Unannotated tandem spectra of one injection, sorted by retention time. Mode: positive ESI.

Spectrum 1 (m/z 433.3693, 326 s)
[165.090, 8]
[166.093, 7]
[167.070, 4]
[167.096, 4]
[178.095, 3]
[192.113, 2]
[195.036, 17]
[220.147, 2]
[234.158, 2]
[237.083, 17]
[307.296, 4]
[373.321, 2]
[403.353, 2]
[413.334, 2]
[429.373, 21]
[431.350, 19]
[431.378, 100]
[433.366, 16]

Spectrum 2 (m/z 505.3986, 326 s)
[59.063, 10]
[428.366, 4]
[431.349, 2]
[431.383, 7]
[469.366, 100]
[489.405, 10]
[505.405, 2]

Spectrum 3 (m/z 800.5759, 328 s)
[184.072, 20]
[310.275, 12]
[385.275, 42]
[408.251, 3]
[595.477, 2]
[601.516, 74]
[603.531, 9]
[607.506, 3]
[617.457, 16]
[627.531, 5]
[645.492, 47]
[733.411, 2]
[741.446, 13]
[742.541, 16]
[754.542, 39]
[775.552, 3]
[786.460, 3]
[786.520, 67]
[786.604, 8]
[792.183, 4]
[792.210, 2]
[792.528, 100]
[800.575, 91]

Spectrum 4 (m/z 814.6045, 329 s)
[184.073, 38]
[544.340, 10]
[625.518, 20]
[756.548, 5]
[782.564, 3]
[804.557, 100]
[814.595, 35]

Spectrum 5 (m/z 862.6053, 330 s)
[184.073, 14]
[651.536, 32]
[778.539, 9]
[804.556, 100]
[826.539, 7]
[836.547, 27]
[862.607, 25]

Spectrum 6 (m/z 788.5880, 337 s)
[184.073, 15]
[593.457, 3]
[647.501, 5]
[717.447, 3]
[730.539, 100]
[768.555, 12]
[776.524, 16]
[788.593, 22]

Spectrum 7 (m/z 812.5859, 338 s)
[184.073, 29]
[327.290, 6]
[339.291, 4]
[387.292, 3]
[613.518, 59]
[618.182, 9]
[626.524, 2]
[627.533, 53]
[671.503, 8]
[730.542, 23]
[754.538, 100]
[792.552, 75]
[798.535, 55]

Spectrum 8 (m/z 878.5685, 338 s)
[184.072, 22]
[613.519, 2]
[627.535, 6]
[754.537, 11]
[792.555, 4]
[798.543, 3]
[812.552, 11]
[830.572, 100]

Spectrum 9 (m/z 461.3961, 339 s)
[57.072, 5]
[71.087, 4]
[137.098, 6]
[149.023, 12]
[149.095, 3]
[151.074, 3]
[155.072, 5]
[165.089, 4]
[167.030, 6]
[177.086, 19]
[177.124, 4]
[183.064, 5]
[187.151, 4]
[195.035, 3]
[205.122, 4]
[207.141, 6]
[215.142, 4]
[267.142, 3]
[317.033, 3]
[317.245, 5]
[385.342, 7]
[401.332, 5]
[419.342, 11]
[425.348, 4]
[429.338, 8]
[429.370, 34]
[443.348, 4]
[461.401, 100]

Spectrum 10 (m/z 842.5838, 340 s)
[184.072, 24]
[516.302, 2]
[597.488, 3]
[738.511, 3]
[742.537, 100]
[782.575, 6]
[783.564, 4]
[784.566, 14]
[842.574, 41]

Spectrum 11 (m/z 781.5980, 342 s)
[86.098, 2]
[125.000, 2]
[184.073, 100]
[185.076, 27]
[494.324, 2]
[495.327, 2]
[779.087, 11]

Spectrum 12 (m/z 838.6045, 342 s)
[184.074, 13]
[577.519, 3]
[578.523, 3]
[652.536, 2]
[780.554, 100]
[838.607, 17]

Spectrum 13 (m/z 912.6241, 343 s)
[184.074, 15]
[577.519, 10]
[651.537, 6]
[652.537, 36]
[718.538, 4]
[854.503, 2]
[854.571, 100]

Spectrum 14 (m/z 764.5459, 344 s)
[184.074, 36]
[577.520, 4]
[578.526, 5]
[579.526, 23]
[621.485, 3]
[622.495, 6]
[623.493, 42]
[651.539, 3]
[718.539, 100]

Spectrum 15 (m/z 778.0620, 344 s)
[184.073, 9]
[577.521, 6]
[578.523, 11]
[579.524, 64]
[621.495, 7]
[622.495, 15]
[623.496, 91]
[651.550, 2]
[718.536, 82]
[719.547, 7]
[756.562, 2]
[757.559, 4]
[758.558, 3]
[764.519, 100]

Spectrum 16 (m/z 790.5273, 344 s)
[184.074, 23]
[185.077, 3]
[601.515, 17]
[604.542, 3]
[605.542, 4]
[649.515, 6]
[732.540, 3]
[778.536, 3]
[782.557, 100]
[786.552, 27]
[786.598, 32]

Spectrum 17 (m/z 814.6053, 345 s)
[184.074, 13]
[619.470, 3]
[743.460, 3]
[756.553, 100]
[802.537, 15]
[814.606, 20]

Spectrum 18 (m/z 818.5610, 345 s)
[184.074, 24]
[756.555, 100]
[802.535, 2]
[814.602, 10]
[818.566, 22]

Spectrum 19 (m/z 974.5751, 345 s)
[184.074, 8]
[341.308, 2]
[651.535, 100]
[780.554, 71]
[836.538, 20]
[974.583, 20]

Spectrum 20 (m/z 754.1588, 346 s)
[184.073, 80]
[685.566, 7]
[699.574, 5]
[699.597, 2]
[703.575, 100]
[717.516, 3]
[717.590, 73]

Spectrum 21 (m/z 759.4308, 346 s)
[184.074, 100]
[185.077, 33]
[186.078, 20]
[703.576, 26]
[717.589, 23]
[754.539, 3]
[757.166, 5]

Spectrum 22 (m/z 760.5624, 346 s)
[184.073, 38]
[185.077, 12]
[186.078, 10]
[187.081, 2]
[619.466, 2]
[619.532, 1]
[703.567, 2]
[717.446, 2]
[717.596, 2]
[757.157, 1]
[758.560, 16]
[760.569, 100]

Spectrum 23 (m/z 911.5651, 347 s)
[184.074, 70]
[651.535, 16]
[830.572, 100]
[911.571, 14]

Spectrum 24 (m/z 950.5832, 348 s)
[184.073, 13]
[651.534, 17]
[756.554, 100]
[830.573, 5]
[911.563, 4]
[928.542, 7]
[950.583, 27]

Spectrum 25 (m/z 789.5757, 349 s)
[184.073, 11]
[597.493, 3]
[603.537, 37]
[604.538, 48]
[647.505, 80]
[648.507, 100]

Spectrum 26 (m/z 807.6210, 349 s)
[184.073, 100]
[185.076, 23]
[805.020, 9]

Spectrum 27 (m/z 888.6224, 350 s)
[184.074, 4]
[341.306, 6]
[342.310, 5]
[603.535, 28]
[627.535, 19]
[628.539, 100]
[807.572, 8]
[830.572, 34]
[863.566, 3]
[880.584, 9]

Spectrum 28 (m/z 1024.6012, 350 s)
[341.306, 13]
[627.536, 100]
[830.570, 10]
[887.567, 8]
[904.587, 5]
[1024.599, 3]

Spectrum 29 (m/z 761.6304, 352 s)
[184.074, 100]
[703.573, 13]
[756.554, 100]

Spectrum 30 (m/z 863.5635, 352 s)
[184.074, 86]
[603.534, 25]
[678.550, 6]
[768.551, 100]
[863.561, 8]

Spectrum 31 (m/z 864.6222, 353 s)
[184.074, 14]
[603.535, 8]
[604.540, 4]
[768.555, 11]
[806.569, 100]
[864.620, 16]

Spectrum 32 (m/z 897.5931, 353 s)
[184.074, 3]
[341.305, 14]
[627.535, 100]
[703.567, 9]
[768.558, 3]
[806.568, 50]
[864.617, 4]
[887.565, 16]

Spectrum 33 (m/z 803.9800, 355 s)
[184.075, 100]
[185.076, 2]
[502.328, 3]
[520.339, 4]
[599.505, 2]
[744.553, 3]
[745.557, 38]
[782.567, 37]
[783.576, 2]

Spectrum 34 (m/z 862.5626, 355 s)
[184.074, 21]
[602.528, 6]
[677.551, 39]
[744.466, 2]
[744.557, 8]
[745.555, 100]
[782.568, 22]
[783.573, 6]
[803.542, 15]
[803.598, 15]
[803.659, 2]
[804.544, 5]
[806.553, 2]
[806.586, 2]
[807.581, 3]
[862.562, 44]

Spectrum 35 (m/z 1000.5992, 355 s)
[184.074, 12]
[677.550, 13]
[745.556, 11]
[782.573, 3]
[806.568, 100]
[862.563, 10]
[1000.597, 25]

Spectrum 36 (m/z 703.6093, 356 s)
[184.075, 100]
[647.504, 8]
[653.550, 23]
[685.566, 4]
[701.355, 3]

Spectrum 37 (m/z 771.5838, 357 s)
[184.074, 25]
[185.078, 7]
[186.078, 4]
[703.573, 7]
[745.557, 6]
[746.497, 3]
[746.560, 100]

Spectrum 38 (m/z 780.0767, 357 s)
[184.074, 18]
[185.077, 5]
[186.078, 3]
[703.569, 4]
[745.564, 3]
[746.560, 100]
[770.552, 3]
[771.509, 3]
[771.560, 67]

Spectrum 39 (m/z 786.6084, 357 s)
[184.074, 100]
[185.077, 35]
[186.079, 31]
[187.082, 5]
[603.543, 2]
[645.486, 11]
[703.584, 3]
[743.462, 5]
[746.556, 14]
[771.565, 11]
[780.547, 3]
[783.101, 3]
[784.089, 3]

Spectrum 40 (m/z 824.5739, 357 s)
[184.074, 22]
[341.305, 2]
[625.521, 2]
[627.535, 37]
[766.540, 3]
[812.544, 13]
[818.569, 100]
[824.579, 9]

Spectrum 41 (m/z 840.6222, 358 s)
[184.075, 14]
[654.553, 2]
[655.559, 10]
[782.570, 100]
[818.572, 3]
[840.613, 26]

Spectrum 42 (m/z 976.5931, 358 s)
[184.074, 15]
[655.559, 4]
[782.570, 100]
[976.598, 16]

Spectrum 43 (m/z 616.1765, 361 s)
[147.115, 1]
[149.133, 1]
[161.131, 1]
[201.156, 1]
[215.179, 1]
[233.229, 1]
[243.207, 1]
[247.247, 1]
[257.232, 1]
[287.278, 1]
[369.353, 16]
[387.377, 1]
[404.383, 2]
[498.151, 2]
[556.155, 1]
[557.166, 12]
[557.197, 1]
[614.176, 1]
[614.222, 1]
[614.265, 1]
[616.179, 100]

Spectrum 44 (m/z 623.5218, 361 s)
[337.274, 12]
[369.352, 8]
[391.282, 2]
[498.146, 4]
[557.163, 18]
[616.178, 100]

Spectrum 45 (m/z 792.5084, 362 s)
[184.073, 43]
[185.075, 2]
[603.533, 12]
[649.518, 2]
[650.519, 8]
[651.525, 35]
[733.484, 2]
[733.557, 9]
[734.559, 48]
[770.569, 100]

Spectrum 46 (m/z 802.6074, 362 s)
[184.073, 55]
[744.551, 19]
[794.570, 100]

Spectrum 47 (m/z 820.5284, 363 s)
[184.073, 29]
[385.274, 9]
[550.332, 2]
[629.546, 5]
[673.520, 8]
[756.557, 11]
[814.574, 100]

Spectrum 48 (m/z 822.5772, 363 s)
[184.073, 29]
[338.304, 3]
[385.274, 20]
[526.292, 2]
[623.503, 16]
[629.543, 4]
[673.519, 5]
[756.557, 9]
[764.521, 33]
[814.574, 85]
[820.578, 100]

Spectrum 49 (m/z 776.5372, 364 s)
[184.073, 21]
[339.286, 3]
[340.294, 2]
[591.536, 22]
[604.539, 3]
[623.506, 4]
[624.507, 8]
[625.510, 49]
[635.504, 41]
[734.559, 12]
[765.526, 2]
[766.560, 76]
[776.549, 100]

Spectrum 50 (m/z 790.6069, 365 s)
[184.074, 10]
[649.518, 100]
[732.553, 59]
[777.542, 2]

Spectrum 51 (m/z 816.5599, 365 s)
[184.073, 52]
[185.077, 6]
[186.079, 3]
[387.288, 4]
[528.306, 5]
[599.504, 11]
[613.550, 3]
[627.535, 4]
[629.548, 13]
[630.553, 24]
[631.557, 100]
[633.480, 5]
[649.520, 83]
[674.525, 4]
[675.527, 21]
[732.553, 31]
[740.522, 10]
[757.474, 3]
[758.569, 18]
[790.539, 15]
[798.576, 49]
[806.561, 4]
[807.578, 7]
[808.574, 5]

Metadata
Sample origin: Rattus norvegicus
Preparation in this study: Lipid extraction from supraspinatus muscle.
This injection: health: rotator cuff tear; time: 30 days after surgery; material: supraspinatus muscle; setting: left shoulder
Title: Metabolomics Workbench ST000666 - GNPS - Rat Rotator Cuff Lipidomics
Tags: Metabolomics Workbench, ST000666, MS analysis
